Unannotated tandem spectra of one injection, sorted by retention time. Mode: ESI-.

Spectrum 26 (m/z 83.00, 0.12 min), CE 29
82.00;2 82.76;100

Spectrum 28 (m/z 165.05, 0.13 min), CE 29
73.84;11 74.91;20 92.92;10 100.79;8 101.76;100 102.77;21 118.98;9 120.89;49 132.77;12 133.95;7
135.82;26 136.82;72 137.87;9 146.98;20 148.08;12 148.92;63 149.90;15 164.95;29

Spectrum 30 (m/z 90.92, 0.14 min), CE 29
71.09;1 90.70;100

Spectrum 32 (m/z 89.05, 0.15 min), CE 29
58.99;1 88.82;100

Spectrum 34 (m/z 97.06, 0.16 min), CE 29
52.73;3 96.81;100

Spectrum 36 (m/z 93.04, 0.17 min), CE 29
73.93;1 92.78;100

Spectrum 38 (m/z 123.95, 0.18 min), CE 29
58.82;1 59.88;1 61.60;100 62.21;1 79.16;21 79.82;66 90.76;1 91.71;3 92.76;5 97.51;1
103.89;9 104.98;7 105.75;4 123.87;61

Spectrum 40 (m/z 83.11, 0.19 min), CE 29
82.74;100

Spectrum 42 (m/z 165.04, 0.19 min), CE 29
73.84;14 74.84;14 75.93;9 84.87;8 86.74;8 90.85;8 92.75;14 101.81;100 102.85;24 118.04;9
120.86;64 133.04;24 135.75;23 136.84;88 146.91;19 148.89;86 149.79;9 165.07;31

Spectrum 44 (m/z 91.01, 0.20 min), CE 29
89.92;10 90.78;100

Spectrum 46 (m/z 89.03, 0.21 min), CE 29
87.83;6 88.74;100

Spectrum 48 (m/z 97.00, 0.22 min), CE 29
52.71;4 96.78;100

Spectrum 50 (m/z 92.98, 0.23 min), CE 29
72.90;1 92.70;100

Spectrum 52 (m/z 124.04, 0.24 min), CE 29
58.65;1 59.88;2 61.76;100 78.14;1 79.26;30 79.88;48 88.42;2 90.89;2 91.89;2 92.91;2
94.86;4 96.91;1 103.58;7 104.87;11 105.75;2 123.87;57

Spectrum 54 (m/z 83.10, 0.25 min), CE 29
82.86;100

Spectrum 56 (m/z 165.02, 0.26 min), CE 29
73.75;28 74.89;15 86.74;14 92.90;12 100.93;22 101.89;87 102.78;25 120.90;54 121.84;20 132.78;15
135.74;27 136.92;100 137.71;9 147.01;33 148.23;15 148.93;95 149.92;10 164.98;43

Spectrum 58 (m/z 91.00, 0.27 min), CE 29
58.98;1 71.05;1 72.97;1 90.85;100

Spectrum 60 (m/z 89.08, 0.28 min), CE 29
88.67;100

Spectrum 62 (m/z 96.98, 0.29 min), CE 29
52.75;3 96.74;100

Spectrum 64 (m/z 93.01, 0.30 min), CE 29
73.89;1 92.77;100

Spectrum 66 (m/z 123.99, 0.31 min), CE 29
58.75;1 61.78;100 77.87;1 78.71;11 79.62;80 90.50;2 91.83;3 103.79;5 104.83;7 105.91;9
123.76;53

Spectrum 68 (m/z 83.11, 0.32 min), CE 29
82.77;100

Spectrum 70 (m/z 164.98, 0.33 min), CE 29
60.77;16 73.82;28 74.77;19 92.75;12 100.84;22 101.87;87 102.85;24 120.89;66 121.95;14 131.80;12
132.76;29 133.94;15 135.86;33 136.89;100 146.72;44 148.94;79 149.78;17 164.87;41

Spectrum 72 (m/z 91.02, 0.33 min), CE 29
73.04;1 88.96;1 90.76;100

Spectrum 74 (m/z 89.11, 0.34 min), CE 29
87.77;6 88.80;100

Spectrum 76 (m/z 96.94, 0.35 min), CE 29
52.70;4 96.67;100

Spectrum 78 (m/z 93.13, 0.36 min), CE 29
58.97;1 72.88;1 92.78;100

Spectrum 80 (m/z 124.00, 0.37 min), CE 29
59.79;2 61.77;100 79.61;81 91.83;3 92.78;3 103.86;10 104.89;7 105.87;6 121.99;2 123.83;44

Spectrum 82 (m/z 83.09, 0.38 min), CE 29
82.77;100

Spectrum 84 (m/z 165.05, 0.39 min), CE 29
73.29;13 73.97;22 74.82;25 86.72;14 100.67;11 101.78;96 102.75;24 120.77;84 121.85;19 132.88;21
133.79;21 135.06;18 135.97;27 136.83;100 147.00;23 148.87;100 149.97;13 165.12;48

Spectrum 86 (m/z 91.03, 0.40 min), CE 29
70.96;1 90.75;100

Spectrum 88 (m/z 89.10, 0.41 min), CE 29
87.80;6 88.73;100

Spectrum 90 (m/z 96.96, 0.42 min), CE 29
52.70;3 96.76;100

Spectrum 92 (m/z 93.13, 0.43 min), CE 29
59.95;1 61.90;1 92.74;100

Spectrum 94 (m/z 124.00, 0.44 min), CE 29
59.81;4 61.75;100 79.70;85 80.68;3 91.78;2 92.74;5 103.89;2 104.77;11 105.81;5 120.91;1
123.78;54

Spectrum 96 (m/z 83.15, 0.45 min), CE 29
82.85;100

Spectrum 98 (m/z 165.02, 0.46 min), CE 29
58.80;9 73.60;23 74.88;21 86.72;10 92.86;10 100.90;16 101.78;100 102.81;12 117.89;11 119.89;18
120.95;74 133.02;23 136.12;23 136.96;75 146.91;23 147.89;11 148.95;83 164.98;27

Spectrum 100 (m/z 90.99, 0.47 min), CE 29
71.00;1 72.06;1 88.95;1 90.76;100

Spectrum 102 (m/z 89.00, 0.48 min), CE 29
87.94;12 88.82;100

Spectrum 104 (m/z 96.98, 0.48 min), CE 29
52.85;3 96.72;100

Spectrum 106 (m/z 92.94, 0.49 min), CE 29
58.96;1 92.81;100

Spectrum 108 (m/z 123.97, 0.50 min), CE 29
59.87;4 61.76;100 78.91;12 79.70;70 90.72;2 92.02;1 96.92;1 104.90;11 105.81;2 123.80;55

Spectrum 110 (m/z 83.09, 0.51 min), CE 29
82.75;100

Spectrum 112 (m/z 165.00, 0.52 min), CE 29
73.84;21 74.89;18 75.93;10 86.69;9 100.85;19 101.77;86 102.84;21 118.63;10 120.87;54 121.88;9
131.95;19 132.90;17 135.97;24 136.95;100 145.94;12 146.90;29 148.92;76 164.98;39

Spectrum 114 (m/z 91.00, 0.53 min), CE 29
58.93;1 90.68;100

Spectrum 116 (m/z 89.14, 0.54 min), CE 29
87.96;7 88.82;100

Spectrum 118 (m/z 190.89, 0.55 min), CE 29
110.81;100 128.84;2 130.91;1 172.94;34

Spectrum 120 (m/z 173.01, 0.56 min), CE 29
84.81;3 110.78;53 111.81;3 127.79;2 128.73;100 129.85;4 153.93;4 155.04;1 173.14;2

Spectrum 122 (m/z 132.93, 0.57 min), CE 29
114.97;16 132.89;100

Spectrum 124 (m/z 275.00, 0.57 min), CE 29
114.72;9 157.95;26 158.92;100 159.96;5 256.12;2 256.92;5

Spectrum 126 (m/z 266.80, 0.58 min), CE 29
132.77;100

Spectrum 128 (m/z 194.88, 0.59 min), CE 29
96.70;100 132.87;3 176.69;1

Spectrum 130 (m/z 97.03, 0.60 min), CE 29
52.95;1 96.84;100

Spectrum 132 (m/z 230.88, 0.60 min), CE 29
96.62;100 132.82;1

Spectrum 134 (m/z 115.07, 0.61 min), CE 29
70.98;4 114.74;100

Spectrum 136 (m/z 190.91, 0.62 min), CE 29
70.78;2 84.96;35 86.75;7 92.83;22 108.88;9 110.85;42 126.78;50 128.89;30 144.91;11 146.86;65
147.90;9 148.82;100 149.86;4 152.93;3 154.89;8 170.94;11 173.01;56 190.90;54

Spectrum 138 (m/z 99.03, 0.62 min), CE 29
54.75;100

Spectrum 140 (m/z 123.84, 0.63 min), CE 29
61.65;100 79.59;77 123.84;27

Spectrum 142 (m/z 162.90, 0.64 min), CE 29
61.64;100 117.69;86 118.74;3 162.84;73

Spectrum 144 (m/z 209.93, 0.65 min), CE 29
61.73;35 103.88;1 108.70;12 132.79;2 134.99;5 135.78;23 146.01;2 147.00;1 154.79;1 164.77;12
165.86;1 166.76;1 172.99;2 180.90;1 190.92;19 191.93;3 209.95;100

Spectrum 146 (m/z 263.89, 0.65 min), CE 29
161.91;2 162.85;100 218.61;11 219.61;1

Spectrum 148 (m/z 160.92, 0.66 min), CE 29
116.82;100

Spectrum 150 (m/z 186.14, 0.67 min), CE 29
90.88;20 91.84;32 92.85;24 116.00;16 116.93;15 121.88;13 122.79;14 123.89;67 124.89;9 134.92;9
135.92;8 145.93;9 146.92;44 147.93;50 148.99;16 165.91;31 166.93;100 167.98;59

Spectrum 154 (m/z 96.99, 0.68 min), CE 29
52.86;2 96.64;100

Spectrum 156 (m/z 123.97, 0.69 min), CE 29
61.74;100 78.77;4 79.69;66 90.83;1 91.82;4 92.81;2 103.75;5 104.88;14 105.84;3 123.74;8

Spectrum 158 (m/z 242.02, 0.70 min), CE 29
142.84;24 156.87;34 158.73;28 168.76;40 169.89;16 172.80;15 178.79;14 196.97;54 198.94;17 210.92;30
211.97;82 214.81;21 216.35;29 217.04;32 222.86;65 223.83;100 225.07;48 228.78;13

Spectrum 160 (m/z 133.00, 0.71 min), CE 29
86.89;1 114.86;18 132.81;100

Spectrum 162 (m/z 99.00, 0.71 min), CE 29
54.70;3 98.71;100

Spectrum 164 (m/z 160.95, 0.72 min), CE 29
100.83;1 112.95;2 116.77;100 130.88;2 142.90;1 160.92;2

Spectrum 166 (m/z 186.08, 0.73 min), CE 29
90.75;16 91.93;22 92.83;16 100.82;14 115.94;14 116.94;12 121.90;18 122.72;14 123.88;47 124.84;15
140.93;10 146.91;50 147.93;44 149.01;13 154.89;8 165.93;29 166.92;100 167.97;60

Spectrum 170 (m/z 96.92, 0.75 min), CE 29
52.85;2 96.63;100

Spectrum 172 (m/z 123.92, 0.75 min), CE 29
61.81;100 79.17;19 79.80;49 104.94;1 123.67;23

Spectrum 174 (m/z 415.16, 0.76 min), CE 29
124.93;13 130.88;9 142.99;37 148.91;4 160.86;30 178.92;100 184.86;4 220.95;18 235.10;97 236.18;6
253.14;72 263.07;29 287.10;30 305.03;45 323.16;29 397.08;38 398.10;5 414.95;5

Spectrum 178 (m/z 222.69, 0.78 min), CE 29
122.01;1 158.95;2 159.97;15 160.91;2 161.87;2 167.03;4 176.77;2 178.57;100 182.93;2 185.78;5
186.87;3 193.86;1 197.63;2 199.94;2 204.99;7 208.87;5 209.77;2 222.85;14

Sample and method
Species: Nicotiana tabacum
Method: LC-MS negative ion mode, Thermo LTQ
Material: leaf
Strain: White Burley
Project: M-CMV infected Nicotiana tabacum
